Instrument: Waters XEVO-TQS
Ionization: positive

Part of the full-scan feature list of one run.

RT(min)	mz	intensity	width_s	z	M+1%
17.36	427.280	1.5e7	73	-	-
17.36	353.327	1.5e7	16	-	-
17.36	96.669	1.3e7	34	-	-
17.36	215.079	1.2e7	51	-	-
17.36	426.960	1.2e7	10	-	-
17.36	399.428	1.1e7	9	-	-
17.38	81.107	1.7e7	130	-	-
17.38	528.185	1.5e7	68	-	-
17.38	528.121	1.5e7	70	-	-
17.38	82.772	1.3e7	59	-	-
17.38	268.805	1.1e7	6	-	-
17.39	277.129	2.2e7	95	-	-
17.39	277.385	2.0e7	89	-	-
17.39	96.861	1.7e7	62	-	-
17.39	120.941	1.6e7	33	-	-
17.39	353.071	1.6e7	39	-	-
17.39	353.263	1.6e7	33	-	-
17.39	120.813	1.5e7	12	-	-
17.39	117.931	1.5e7	63	-	-
17.39	120.877	1.4e7	52	-	-
17.39	427.344	1.3e7	14	-	-
17.39	278.602	1.2e7	6	-	-
17.39	121.326	1.2e7	9	-	-
17.39	81.299	1.1e7	6	-	-
17.41	144.957	1.5e7	125	-	-
17.41	353.007	1.4e7	23	-	-
17.41	121.070	1.4e7	78	-	-
17.41	145.149	1.3e7	18	-	-
17.41	137.016	1.3e7	24	-	-
17.43	97.118	1.6e7	309	-	-
17.43	121.198	1.5e7	68	-	-
17.43	121.005	1.4e7	24	-	-
17.43	82.836	1.3e7	23	-	-
17.44	80.786	1.6e7	59	-	-
17.44	80.722	1.6e7	40	-	-
17.44	83.092	1.6e7	67	-	-
17.44	82.964	1.5e7	67	-	-
17.44	80.914	1.5e7	100	-	-
17.44	228.911	1.4e7	28	-	-
17.44	277.577	1.4e7	22	-	-
17.44	352.943	1.4e7	34	-	-
17.44	324.257	1.4e7	44	-	-
17.46	184.853	1.7e7	35	-	-
17.46	203.424	1.6e7	26	-	-
17.46	94.812	1.5e7	68	-	-
17.46	228.847	1.4e7	18	-	-
17.46	527.993	1.3e7	21	-	-
17.46	467.297	1.1e7	10	-	-
17.46	423.246	1.1e7	22	-	-
17.48	162.824	1.6e7	6	-	-
17.48	81.171	1.5e7	89	-	-
17.48	81.235	1.4e7	63	-	-
17.48	144.893	1.4e7	43	-	-
17.48	94.876	1.4e7	16	-	-
17.48	352.879	1.3e7	6	-	-
17.48	679.471	1.3e7	8	-	-
17.49	371.255	2.1e7	37	-	-
17.49	353.135	1.8e7	27	-	-
17.49	80.978	1.7e7	108	-	-
17.49	353.199	1.6e7	36	-	-
17.49	97.246	1.6e7	54	-	-
17.49	367.157	1.5e7	27	-	-
17.49	162.888	1.5e7	57	-	-
17.49	117.739	1.5e7	57	-	-
17.49	353.391	1.4e7	18	-	-
17.49	441.686	1.4e7	45	-	-
17.49	83.156	1.4e7	64	-	-
17.49	353.455	1.3e7	18	-	-
17.49	379.131	1.3e7	39	-	-
17.51	276.873	1.9e7	36	-	-
17.51	753.287	1.9e7	14	-	-
17.51	371.511	1.9e7	33	-	-
17.51	371.447	1.7e7	42	-	-
17.51	268.869	1.7e7	20	-	-
17.51	753.351	1.6e7	26	-	-
17.51	118.188	1.5e7	73	-	-
17.51	753.544	1.4e7	17	-	-
17.53	371.127	2.1e7	45	-	-
17.53	202.592	1.8e7	39	-	-
17.53	96.925	1.7e7	251	-	-
17.53	371.575	1.7e7	25	-	-
17.53	269.381	1.6e7	14	-	-
17.53	679.343	1.6e7	19	-	-
17.53	117.867	1.6e7	57	-	-
17.53	367.221	1.5e7	27	-	-
17.53	427.152	1.5e7	23	-	-
17.53	427.216	1.4e7	65	-	-
17.53	413.066	1.4e7	35	-	-
17.53	82.708	1.4e7	23	-	-
17.53	351.342	1.3e7	19	-	-
17.53	351.406	1.3e7	15	-	-
17.53	118.316	1.2e7	35	-	-
17.54	370.999	2.0e7	42	-	-
17.54	277.001	2.0e7	49	-	-
17.54	185.046	1.9e7	60	-	-
17.54	370.871	1.9e7	27	-	-
17.54	370.807	1.8e7	29	-	-
17.54	185.110	1.8e7	54	-	-
17.54	185.174	1.8e7	58	-	-
17.54	277.513	1.7e7	33	-	-
17.54	367.029	1.7e7	41	-	-
17.54	367.349	1.5e7	30	-	-
17.54	333.029	1.4e7	21	-	-
17.54	379.003	1.4e7	32	-	-
17.54	228.975	1.4e7	10	-	-
17.54	95.260	1.3e7	64	-	-
17.54	83.220	1.3e7	54	-	-
17.54	367.413	1.3e7	14	-	-
17.54	229.231	1.3e7	39	-	-
17.56	277.193	2.2e7	47	-	-
17.56	293.457	2.2e7	28	-	-
17.56	277.065	2.2e7	99	-	-
17.56	292.817	2.2e7	34	-	-
17.56	276.937	2.0e7	95	-	-
17.56	292.753	2.0e7	26	-	-
17.56	185.238	2.0e7	31	-	-
17.56	184.917	1.9e7	59	-	-
17.56	293.521	1.9e7	32	-	-
17.56	229.039	1.7e7	40	-	-
17.56	367.285	1.6e7	22	-	-
17.56	753.416	1.6e7	26	-	-
17.56	185.302	1.5e7	49	-	-
17.56	184.661	1.5e7	14	-	-
17.56	334.950	1.4e7	18	-	-
17.56	268.933	1.4e7	19	-	-
17.56	268.997	1.4e7	27	-	-
17.56	413.386	1.4e7	12	-	-
17.56	332.901	1.3e7	18	-	-
17.56	276.681	1.3e7	24	-	-
17.56	319.326	1.2e7	11	-	-
17.56	325.281	1.1e7	15	-	-
17.58	202.656	1.9e7	50	-	-
17.58	277.449	1.9e7	48	-	-
17.58	269.189	1.6e7	19	-	-
17.58	351.022	1.6e7	21	-	-
17.58	269.317	1.5e7	22	-	-
17.58	366.965	1.5e7	37	-	-
17.58	753.608	1.4e7	14	-	-
17.58	350.958	1.4e7	15	-	-
17.58	427.408	1.3e7	54	-	-
17.58	753.031	1.3e7	12	-	-
17.58	269.445	1.2e7	10	-	-
17.58	679.151	1.2e7	7	-	-
17.59	440.854	2.1e7	294	-	-
17.59	317.021	2.1e7	33	-	-
17.59	317.405	2.1e7	29	-	-
17.59	268.741	2.1e7	24	-	-
17.59	276.809	2.1e7	53	-	-
17.59	269.125	1.8e7	20	-	-
17.59	269.253	1.8e7	25	-	-
17.59	268.805	1.7e7	21	-	-
17.59	269.061	1.7e7	27	-	-
17.59	293.585	1.7e7	14	-	-
17.59	366.901	1.6e7	32	-	-
17.59	393.665	1.6e7	12	-	-
17.59	118.124	1.6e7	56	-	-
17.59	332.965	1.4e7	16	-	-
17.59	184.789	1.4e7	28	-	-
17.59	371.639	1.4e7	22	-	-
17.59	413.130	1.3e7	30	-	-
17.59	229.295	1.3e7	27	-	-
17.59	184.597	1.2e7	10	-	-
17.59	350.830	1.2e7	4	-	-
17.59	228.783	1.2e7	10	-	-
17.61	393.025	2.2e7	47	-	-
17.61	393.409	2.1e7	31	-	-
17.61	380.988	2.1e7	37	-	-
17.61	371.063	2.1e7	39	-	-
17.61	380.860	2.1e7	34	-	-
17.61	316.829	1.9e7	24	-	-
17.61	441.558	1.9e7	130	-	-
17.61	381.372	1.8e7	27	-	-
17.61	276.745	1.8e7	46	-	-
17.61	292.689	1.8e7	12	-	-
17.61	441.622	1.7e7	112	-	-
17.61	333.157	1.7e7	21	-	-
17.61	317.534	1.6e7	22	-	-
17.61	335.206	1.6e7	19	-	-
17.61	351.086	1.5e7	30	-	-
17.61	366.645	1.5e7	29	-	-
17.61	351.278	1.5e7	20	-	-
17.61	181.651	1.4e7	49	-	-
17.61	352.879	1.4e7	8	-	-
17.61	319.070	1.4e7	11	-	-
17.61	467.169	1.3e7	19	-	-
17.61	357.041	1.3e7	12	-	-
17.61	379.387	1.2e7	13	-	-
17.61	357.105	1.2e7	17	-	-
17.63	203.360	2.2e7	53	-	-
17.63	371.319	2.1e7	47	-	-
17.63	381.180	2.1e7	32	-	-
17.63	364.468	2.1e7	42	-	-
17.63	370.935	2.0e7	26	-	-
17.63	333.221	1.8e7	26	-	-
17.63	392.833	1.8e7	27	-	-
17.63	184.981	1.7e7	51	-	-
17.63	440.790	1.7e7	40	-	-
17.63	380.731	1.7e7	30	-	-
17.63	393.537	1.7e7	32	-	-
17.63	333.285	1.6e7	17	-	-
17.63	366.837	1.6e7	31	-	-
17.63	335.334	1.5e7	13	-	-
17.63	335.398	1.4e7	9	-	-
17.63	334.822	1.4e7	8	-	-
17.63	333.349	1.4e7	19	-	-
17.63	351.214	1.4e7	26	-	-
17.63	366.773	1.4e7	30	-	-
17.63	379.067	1.4e7	25	-	-
17.63	337.447	1.3e7	27	-	-
17.63	311.130	1.3e7	14	-	-
17.63	333.413	1.3e7	7	-	-
17.63	440.726	1.3e7	6	-	-
17.63	319.198	1.2e7	9	-	-
17.64	393.089	2.2e7	30	-	-
17.64	393.473	2.2e7	30	-	-
17.64	440.982	2.2e7	152	-	-
17.64	380.924	2.1e7	37	-	-
17.64	393.153	2.1e7	44	-	-
17.64	366.581	2.1e7	43	-	-
17.64	381.116	2.1e7	36	-	-
17.64	371.191	2.1e7	38	-	-
17.64	381.308	2.0e7	36	-	-
17.64	371.383	2.0e7	43	-	-
17.64	392.961	1.9e7	63	-	-
17.64	58.691	1.9e7	41	-	-
17.64	58.627	1.6e7	38	-	-
17.64	380.667	1.6e7	31	-	-
17.64	351.150	1.6e7	28	-	-
17.64	336.999	1.6e7	30	-	-
17.64	366.709	1.6e7	31	-	-
17.64	311.194	1.3e7	13	-	-
17.64	413.194	1.3e7	23	-	-
17.64	381.500	1.3e7	16	-	-
17.64	679.535	1.3e7	13	-	-
17.64	753.159	1.3e7	8	-	-
17.64	278.602	1.3e7	35	-	-
17.64	379.195	1.3e7	28	-	-
17.64	679.087	1.2e7	9	-	-
17.64	394.114	1.1e7	6	-	-
17.66	381.244	2.3e7	33	-	-
17.66	317.277	2.2e7	33	-	-
17.66	58.755	2.2e7	53	-	-
17.66	316.893	2.0e7	34	-	-
17.66	380.796	2.0e7	35	-	-
17.66	316.765	1.9e7	31	-	-
17.66	392.897	1.8e7	40	-	-
17.66	393.601	1.7e7	30	-	-
17.66	337.255	1.7e7	21	-	-
17.66	392.769	1.7e7	32	-	-
17.66	333.093	1.6e7	23	-	-
17.66	380.603	1.6e7	19	-	-
17.66	381.436	1.5e7	21	-	-
17.66	337.319	1.4e7	24	-	-
17.66	316.701	1.4e7	29	-	-
17.66	413.322	1.4e7	35	-	-
17.66	335.142	1.3e7	23	-	-
17.66	427.152	1.3e7	52	-	-
17.66	385.085	1.2e7	63	-	-
17.66	412.938	1.2e7	18	-	-
17.66	378.875	1.1e7	6	-	-
17.66	427.344	1.1e7	51	-	-
17.66	163.016	1.1e7	28	-	-
17.68	317.469	1.8e7	31	-	-
17.68	337.063	1.6e7	30	-	-
17.68	335.014	1.5e7	18	-	-
17.68	337.191	1.5e7	26	-	-
17.68	336.935	1.5e7	29	-	-
17.68	337.127	1.5e7	30	-	-
17.68	335.270	1.5e7	24	-	-
17.68	753.095	1.5e7	20	-	-
17.68	337.511	1.4e7	9	-	-
17.68	335.078	1.4e7	21	-	-
17.68	413.002	1.4e7	23	-	-
17.68	337.383	1.3e7	25	-	-
17.68	332.837	1.3e7	16	-	-
17.68	336.807	1.2e7	26	-	-
17.68	279.434	1.1e7	30	-	-
17.69	366.517	2.1e7	35	-	-
17.69	367.093	1.7e7	38	-	-
17.69	357.233	1.3e7	14	-	-
17.69	355.248	1.2e7	9	-	-
17.69	675.694	1.1e7	19	-	-
17.69	396.931	1.1e7	7	-	-
17.69	213.734	1.1e7	21	-	-
17.71	441.750	1.5e7	17	-	-
17.71	336.871	1.4e7	26	-	-
17.71	367.413	1.0e7	11	-	-
17.71	162.952	9.6e6	17	-	-
17.73	58.883	2.1e7	57	-	-
17.73	205.345	1.2e7	19	-	-
17.73	747.910	1.2e7	27	-	-
17.74	132.917	1.0e7	27	-	-
17.76	181.716	2.0e7	71	-	-
17.76	182.548	1.8e7	56	-	-
17.76	182.612	1.2e7	33	-	-
17.76	133.109	9.9e6	21	-	-
17.78	59.011	2.2e7	50	-	-
17.78	59.267	2.1e7	41	-	-
17.78	205.281	1.1e7	24	-	-
17.78	83.284	1.0e7	24	-	-
17.78	162.824	8.7e6	7	-	-
17.80	59.331	1.4e7	35	-	-
17.80	622.236	1.3e7	17	-	-
17.80	379.451	1.1e7	9	-	-
17.80	277.513	9.9e6	10	-	-
17.81	621.915	9.8e6	10	-	-
17.81	95.132	9.7e6	7	-	-
17.81	353.007	8.6e6	4	-	-
17.83	622.684	1.1e7	12	-	-
17.83	378.875	8.4e6	8	-	-
17.83	379.387	7.9e6	7	-	-
17.85	622.300	1.7e7	18	-	-
17.85	622.107	1.5e7	18	-	-
17.85	622.363	1.4e7	16	-	-
17.85	622.492	1.4e7	20	-	-
17.85	622.428	1.3e7	21	-	-
17.85	622.171	1.3e7	21	-	-
17.85	621.979	1.2e7	17	-	-
17.85	622.620	1.1e7	20	-	-
17.85	622.043	1.1e7	18	-	-
17.85	120.749	9.1e6	18	-	-
17.85	528.121	8.7e6	12	-	-
17.85	355.184	7.2e6	6	-	-
17.86	622.812	9.1e6	8	-	-
17.86	113.192	8.2e6	15	-	-
17.88	120.941	9.8e6	22	-	-
17.88	325.217	8.1e6	21	-	-
17.90	120.813	1.0e7	21	-	-
17.90	120.685	8.4e6	12	-	-
17.90	120.493	7.8e6	18	-	-
17.90	113.128	7.6e6	15	-	-
17.91	622.556	1.2e7	20	-	-
17.91	113.000	8.0e6	8	-	-
17.93	132.981	9.1e6	13	-	-
17.93	132.725	8.3e6	9	-	-
17.93	240.245	7.9e6	6	-	-
17.93	379.259	7.9e6	17	-	-
17.93	352.943	7.1e6	14	-	-
17.95	407.559	1.0e7	26	-	-
17.95	165.258	8.8e6	18	-	-
17.95	136.311	7.8e6	7	-	-
17.95	351.342	7.6e6	5	-	-
17.96	325.153	9.7e6	15	-	-
17.96	121.005	8.8e6	18	-	-
17.96	325.025	7.9e6	20	-	-
17.96	132.853	7.6e6	10	-	-
17.96	355.248	7.2e6	15	-	-
17.96	215.143	7.0e6	5	-	-
17.96	133.301	6.9e6	7	-	-
17.96	132.661	6.4e6	6	-	-
17.98	413.194	1.1e7	18	-	-
17.98	413.386	7.8e6	8	-	-
17.98	353.327	7.7e6	4	-	-
17.98	407.688	7.7e6	13	-	-
17.98	355.312	7.4e6	9	-	-
17.98	441.814	7.0e6	4	-	-
18.00	339.048	1.5e7	28	-	-
18.00	427.088	1.1e7	49	-	-
18.00	339.560	9.0e6	15	-	-
18.00	100.384	7.4e6	9	-	-
18.01	119.853	2.1e7	26	-	-
18.01	102.177	1.2e7	20	-	-
18.01	338.728	1.1e7	27	-	-
18.01	101.729	9.4e6	14	-	-
18.01	165.322	8.7e6	9	-	-
18.01	82.644	8.7e6	23	-	-
18.01	355.120	8.0e6	13	-	-
18.01	353.007	7.9e6	13	-	-
18.01	353.135	7.5e6	8	-	-
18.01	113.256	7.0e6	11	-	-
18.01	112.936	6.6e6	8	-	-
18.03	102.049	1.3e7	25	-	-
18.03	102.113	1.2e7	21	-	-
18.03	338.792	1.2e7	41	-	-
18.03	102.241	1.2e7	19	-	-
18.03	101.793	1.1e7	17	-	-
18.03	101.921	1.1e7	20	-	-
18.03	101.857	1.1e7	18	-	-
18.03	338.600	7.6e6	6	-	-
18.03	355.184	7.5e6	11	-	-
18.03	367.093	7.0e6	7	-	-
18.03	343.146	6.8e6	8	-	-
18.05	120.045	2.2e7	23	-	-
18.05	120.109	2.2e7	21	-	-
18.05	119.917	2.1e7	21	-	-
18.05	119.981	2.0e7	22	-	-
18.05	120.237	2.0e7	23	-	-
18.05	119.725	1.9e7	21	-	-
18.05	339.176	1.8e7	44	-	-
18.05	339.240	1.5e7	29	-	-
18.05	339.304	1.5e7	39	-	-
18.05	119.661	1.5e7	27	-	-
18.05	338.856	1.3e7	34	-	-
18.05	102.305	1.1e7	18	-	-
18.05	165.193	1.1e7	16	-	-
18.05	325.281	8.7e6	18	-	-
18.05	315.164	7.6e6	8	-	-
18.05	354.799	7.1e6	11	-	-
18.05	409.352	6.2e6	7	-	-
18.06	120.301	2.1e7	25	-	-
